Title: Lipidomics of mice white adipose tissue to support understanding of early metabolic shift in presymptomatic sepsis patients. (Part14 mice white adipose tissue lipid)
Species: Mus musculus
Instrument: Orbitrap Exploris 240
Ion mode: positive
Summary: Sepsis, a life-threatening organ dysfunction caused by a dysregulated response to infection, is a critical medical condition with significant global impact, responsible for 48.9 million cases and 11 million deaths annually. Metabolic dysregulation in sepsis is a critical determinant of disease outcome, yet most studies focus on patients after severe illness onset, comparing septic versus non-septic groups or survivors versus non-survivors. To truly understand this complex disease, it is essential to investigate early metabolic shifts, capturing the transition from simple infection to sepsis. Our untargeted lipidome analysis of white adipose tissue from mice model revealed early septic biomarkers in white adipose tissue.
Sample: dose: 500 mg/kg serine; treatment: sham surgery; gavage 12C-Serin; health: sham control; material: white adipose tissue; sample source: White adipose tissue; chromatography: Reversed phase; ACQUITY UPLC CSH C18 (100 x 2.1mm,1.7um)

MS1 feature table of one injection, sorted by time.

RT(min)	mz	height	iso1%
16.05	910.786	7.1e5	65
16.05	824.770	6.1e5	-
16.05	815.652	5.3e5	58
16.05	1004.864	5.1e5	90
16.05	810.755	2.4e5	-
16.05	709.517	2.0e5	-
16.05	1407.437	1.9e5	113
16.05	396.332	1.7e5	-
16.05	781.580	1.6e5	-
16.06	850.782	2.0e6	56
16.06	950.814	1.5e6	51
16.07	708.512	2.7e5	-
16.07	716.437	2.4e5	-
16.07	394.353	2.0e5	-
16.07	848.516	1.9e5	-
16.08	1453.480	4.9e5	137
16.08	361.366	3.2e5	-
16.09	368.425	2.7e5	-
16.10	211.691	3.7e5	-
16.11	1063.302	2.0e6	201
16.14	913.796	1.8e6	-
16.14	218.195	9.3e5	-
16.14	218.190	6.0e5	-
16.15	227.451	1.2e6	-
16.15	962.702	9.0e5	-
16.15	218.446	6.7e5	-
16.16	939.811	1.5e6	-
16.16	971.729	1.3e6	-
16.16	601.520	1.2e6	-
16.16	224.700	1.1e6	-
16.16	227.448	7.7e5	-
16.17	300.145	6.9e5	-
16.19	808.739	1.1e6	65
16.19	782.723	9.2e5	-
16.19	756.690	7.1e5	-
16.20	966.848	1.7e6	56
16.20	952.833	1.5e6	57
16.20	978.848	7.0e5	90
16.20	1424.390	4.6e5	132
16.20	964.833	3.5e5	-
16.20	750.556	2.7e5	-
16.20	638.656	2.0e5	-
16.21	927.743	6.0e5	-
16.21	943.719	3.6e5	-
16.21	764.574	2.1e5	-
16.21	788.682	1.7e5	-
16.21	758.668	1.5e5	-
16.22	945.729	1.5e6	62
16.22	813.694	3.5e5	71
16.22	1288.348	2.4e5	125
16.22	788.479	1.6e5	-
16.23	1100.312	1.4e6	-
16.23	722.528	2.5e5	-
16.25	839.710	1.6e6	57
16.25	891.820	1.1e6	26
16.25	876.800	8.6e5	-
16.25	936.789	4.7e5	140
16.25	705.582	3.2e5	47
16.25	226.952	2.9e5	-
16.25	936.288	2.2e5	-
16.26	881.699	1.7e6	61
16.26	855.684	7.7e5	55
16.26	371.240	2.4e5	-
16.26	572.437	1.6e5	-
16.27	907.715	1.6e6	58
16.27	685.436	1.7e5	-
16.28	943.852	1.9e6	38
16.28	971.747	2.6e5	64
16.28	240.096	2.2e5	-
16.28	992.863	1.7e5	63
16.29	950.815	7.9e5	75
16.29	1006.880	3.9e5	63
16.29	955.773	3.4e5	73
16.30	968.863	9.1e5	60
16.30	933.731	3.6e5	76
16.30	721.579	3.4e5	52
16.30	932.764	1.7e5	-
16.31	912.802	1.7e6	62
16.31	917.757	6.3e5	65
16.31	274.274	1.6e5	-
16.32	1324.858	1.9e5	113
16.32	1326.356	1.6e5	-
16.33	299.062	1.8e5	-
16.33	832.505	1.6e5	-
16.35	833.747	1.0e6	-
16.35	870.835	7.1e5	-
16.35	913.893	4.5e5	80
16.35	902.743	2.2e5	-
16.35	600.468	1.7e5	-
16.35	684.204	1.7e5	-
16.36	1137.320	1.4e6	182
16.36	884.855	1.3e6	-
16.36	843.684	1.3e6	50
16.36	856.819	9.6e5	-
16.36	855.814	8.1e5	-
16.36	899.875	5.4e5	-
16.36	801.694	5.0e5	-
16.36	802.697	4.2e5	-
16.36	548.504	2.4e5	-
16.36	703.214	1.8e5	-
16.37	482.405	3.5e5	-
16.37	863.786	3.4e5	-
16.37	556.442	3.0e5	-
16.38	974.799	1.0e6	66
16.38	938.702	5.4e5	-
16.40	371.101	5.5e5	-
16.41	575.503	1.2e6	-
16.41	601.519	1.1e6	-
16.41	889.800	1.1e6	-
16.41	218.699	8.0e5	-
16.41	227.450	7.6e5	-
16.42	970.878	1.8e6	70
16.42	985.898	1.5e6	-
16.42	915.817	1.1e6	-
16.42	914.818	9.4e5	-
16.42	898.722	7.2e5	-
16.42	225.203	5.9e5	-
16.42	361.366	5.0e5	-
16.42	225.197	4.4e5	-
16.42	223.064	3.5e5	-
16.43	941.827	8.4e5	-
16.43	964.717	7.6e5	67
16.46	968.865	1.7e6	76
16.46	954.848	1.3e6	62
16.46	1174.331	1.1e6	214
16.46	810.754	9.1e5	56
16.46	1178.827	4.2e5	-
16.47	947.747	1.2e6	56
16.47	528.411	2.6e5	-
16.47	710.395	2.2e5	-
16.48	459.362	1.9e5	-
16.49	1010.808	4.9e5	132
16.49	1010.307	2.2e5	-
16.50	873.774	1.9e5	-
16.50	870.753	1.7e5	-
16.52	836.770	1.4e6	62
16.52	867.741	1.4e6	63
16.52	883.715	7.6e5	53
16.52	841.726	7.6e5	50
16.52	866.817	5.0e5	63
16.52	893.836	4.7e5	-
16.52	815.709	3.7e5	-
16.52	857.699	3.6e5	58
16.52	831.684	1.8e5	60
16.53	920.856	3.2e5	27
16.53	685.436	1.7e5	-
16.54	909.731	8.4e5	64
16.56	893.757	1.5e6	65
16.56	1211.840	1.3e6	163
16.56	914.817	1.3e6	67
16.56	919.773	5.9e5	62
16.56	970.880	5.8e5	63
16.56	1211.340	5.0e5	-
16.56	935.746	3.6e5	67
16.60	1047.817	3.8e5	130
16.60	1047.317	1.7e5	-
16.62	722.582	1.7e5	-
16.63	705.583	2.6e5	-
16.64	1248.850	1.1e6	183
16.64	526.431	3.7e5	-
16.64	570.458	2.5e5	-
16.64	760.463	2.4e5	-
16.64	723.535	2.4e5	-
16.64	533.280	1.9e5	-
16.64	638.656	1.9e5	-
16.66	1248.349	4.4e5	-
16.66	845.700	3.1e5	67
16.66	848.516	2.6e5	-
16.66	752.562	2.5e5	-
16.66	872.769	1.9e5	-
16.66	643.151	1.8e5	-
16.66	759.228	1.7e5	100
16.66	408.368	1.5e5	-
16.67	880.829	2.0e6	36
16.67	829.725	8.6e5	71
16.67	917.828	6.3e5	-
16.67	203.086	6.2e5	-
16.67	966.734	4.1e5	55
16.67	242.121	3.7e5	-
16.67	916.832	3.6e5	-
16.67	438.379	3.4e5	-
16.67	803.592	2.7e5	-
16.67	716.527	2.6e5	-
16.67	940.718	2.5e5	-
16.67	892.541	2.5e5	-
16.67	556.442	2.1e5	-
16.67	1072.297	1.9e5	-
16.67	587.868	1.8e5	-
16.68	866.819	5.8e5	75
16.68	680.480	4.8e5	-
16.68	891.816	3.8e5	-
16.68	577.519	3.3e5	-
16.68	975.759	3.1e5	-
16.68	616.463	3.0e5	-
16.68	484.384	2.8e5	-
16.68	776.232	2.7e5	-
16.68	558.422	2.6e5	-
16.68	603.534	2.5e5	-
16.68	804.490	2.5e5	-
16.68	227.450	2.5e5	-
16.68	898.783	2.5e5	-
16.68	440.358	2.4e5	-
16.68	424.363	2.3e5	-
16.68	764.574	2.3e5	75
16.68	470.369	2.1e5	-
16.68	600.468	1.9e5	-
16.68	936.568	1.9e5	-
16.68	776.571	1.8e5	78
16.68	220.039	1.8e5	-
16.68	701.525	1.6e5	-
16.68	956.212	1.6e5	-
16.69	970.879	1.5e6	52
16.69	956.863	9.1e5	70
16.69	949.760	8.9e5	56
16.69	943.843	4.0e5	-
16.69	992.744	3.2e5	73
16.69	716.436	2.6e5	-
16.69	658.511	1.9e5	-
16.69	742.674	1.8e5	-
16.70	933.789	1.9e6	66
16.70	1084.829	3.1e5	189
16.71	955.849	2.8e5	-
16.71	777.232	2.2e5	-
16.71	781.582	2.0e5	82
16.72	778.915	1.7e5	-
16.74	1285.359	4.1e5	203
16.79	843.742	2.2e5	58
16.80	869.756	2.4e5	73
16.80	911.747	1.9e5	52
16.81	895.773	3.6e5	69
16.81	921.788	2.1e5	74
16.81	1121.835	2.0e5	179
16.82	890.816	8.8e5	62
16.82	1322.869	5.7e5	189
16.82	864.801	5.5e5	65
16.82	838.786	5.1e5	57
16.82	947.884	4.6e5	31
16.82	972.896	4.3e5	69
16.82	895.853	2.7e5	42
16.82	1322.368	2.2e5	-
16.83	916.832	7.3e5	59
16.84	680.634	9.4e5	39
16.84	1354.251	7.0e5	88
16.84	1026.996	4.8e5	82
16.84	548.504	2.9e5	40
16.84	703.710	2.0e5	44
16.84	674.672	1.9e5	-
16.84	717.726	1.6e5	56
16.86	1332.317	1.1e6	-
16.86	1316.294	4.8e5	86
16.86	1337.258	4.3e5	-
16.86	696.607	3.7e5	52
16.87	773.688	7.7e5	33
16.87	757.693	2.9e5	-
16.87	331.248	1.6e5	-
16.90	1158.846	1.8e5	137
16.90	1359.379	1.7e5	247
16.92	986.911	5.9e5	70
16.92	935.804	4.6e5	74
16.92	951.778	2.6e5	72
16.93	878.817	1.7e6	58
16.93	960.895	1.5e6	69
16.93	909.788	1.2e6	63
16.93	930.849	1.1e6	65
16.93	925.762	6.3e5	59
16.93	946.881	5.1e5	71
16.93	899.745	3.8e5	63
16.94	934.879	1.0e6	63
16.94	852.801	9.3e5	63
16.94	883.773	8.3e5	64
16.94	908.864	6.3e5	65
16.94	857.757	5.2e5	53
16.94	920.865	3.8e5	60
16.94	894.849	2.5e5	-
16.94	873.730	2.1e5	62
16.96	956.863	2.4e5	64
17.04	866.817	1.6e5	-
17.13	1470.906	1.7e5	205
17.19	932.864	1.6e5	56
17.20	880.833	6.0e5	62
17.20	936.895	3.8e5	71
17.20	885.788	3.3e5	63
17.20	906.848	2.5e5	51
17.20	901.761	1.5e5	64
17.21	962.910	1.5e5	63
17.43	913.820	1.9e5	57
17.44	908.864	4.3e5	55
17.44	964.927	2.7e5	64
17.51	922.880	1.5e5	60
17.63	874.785	1.5e6	52
17.63	900.800	1.5e6	-
17.63	898.785	1.4e6	-
17.63	872.770	1.3e6	-
17.63	902.815	9.7e5	-
17.63	876.799	7.6e5	50
17.63	930.847	6.7e5	-
17.63	956.863	5.9e5	-
17.63	954.847	5.6e5	-
17.63	904.831	3.9e5	-
17.63	932.862	3.3e5	-
17.63	958.879	2.6e5	-
17.63	942.853	2.5e5	-
17.63	941.847	2.2e5	-
17.63	881.756	1.7e5	-
17.65	936.895	1.9e5	58
17.65	992.959	1.6e5	64
18.29	874.785	1.1e6	-
18.29	902.816	6.4e5	-
18.29	876.799	6.1e5	-
18.29	930.848	4.7e5	-
18.29	904.830	2.9e5	-
18.29	932.862	2.1e5	-
18.29	487.393	1.7e5	-
18.57	900.800	3.1e5	-
18.57	874.785	3.0e5	-
18.57	902.815	2.4e5	-
18.57	930.848	2.3e5	-
18.57	876.800	1.8e5	-
18.59	473.377	2.2e5	-
18.69	811.105	1.5e5	-
19.29	371.240	4.1e5	22
19.49	817.609	1.5e5	-
20.15	721.579	3.9e5	-
20.41	294.939	1.5e5	-
20.49	874.786	2.2e5	-
20.55	243.942	2.1e5	-
20.56	228.105	7.7e5	-
20.56	774.564	1.6e5	-
20.58	216.923	2.9e5	-
20.75	722.582	1.9e5	-
20.84	685.436	2.0e5	-
20.97	488.301	9.3e5	30
20.98	360.363	1.5e6	-
20.98	304.300	4.1e5	26
20.98	332.332	1.8e5	-
20.99	310.009	2.1e5	-
20.99	261.131	1.6e5	-
21.00	295.957	7.0e5	8
21.00	415.212	3.0e5	-
21.00	281.905	1.5e5	-
21.01	226.951	1.3e6	3
21.01	257.197	1.5e5	-
21.03	497.480	7.8e5	66
21.03	430.914	5.5e5	6
21.03	331.989	5.5e5	68
21.03	272.944	4.7e5	16
21.03	395.411	4.2e5	34
21.03	362.926	3.8e5	-
21.03	408.919	2.8e5	21
21.03	242.925	2.6e5	-
21.03	304.895	2.6e5	-
21.03	634.876	2.4e5	-
21.03	993.952	2.3e5	70
21.03	279.179	2.0e5	-
21.03	702.864	2.0e5	-
21.03	340.932	1.7e5	-
21.03	544.894	1.7e5	-
21.03	612.882	1.5e5	-
21.04	424.897	3.2e5	-
21.04	498.901	3.1e5	-
21.04	566.889	3.1e5	-
21.04	217.105	2.8e5	-
21.04	492.884	2.3e5	-
21.04	560.871	2.0e5	-
21.04	440.870	1.6e5	-
21.04	476.907	1.5e5	-
21.05	288.922	8.0e5	-
21.05	220.935	1.9e5	-
21.05	356.909	1.6e5	-
21.05	628.859	1.5e5	-
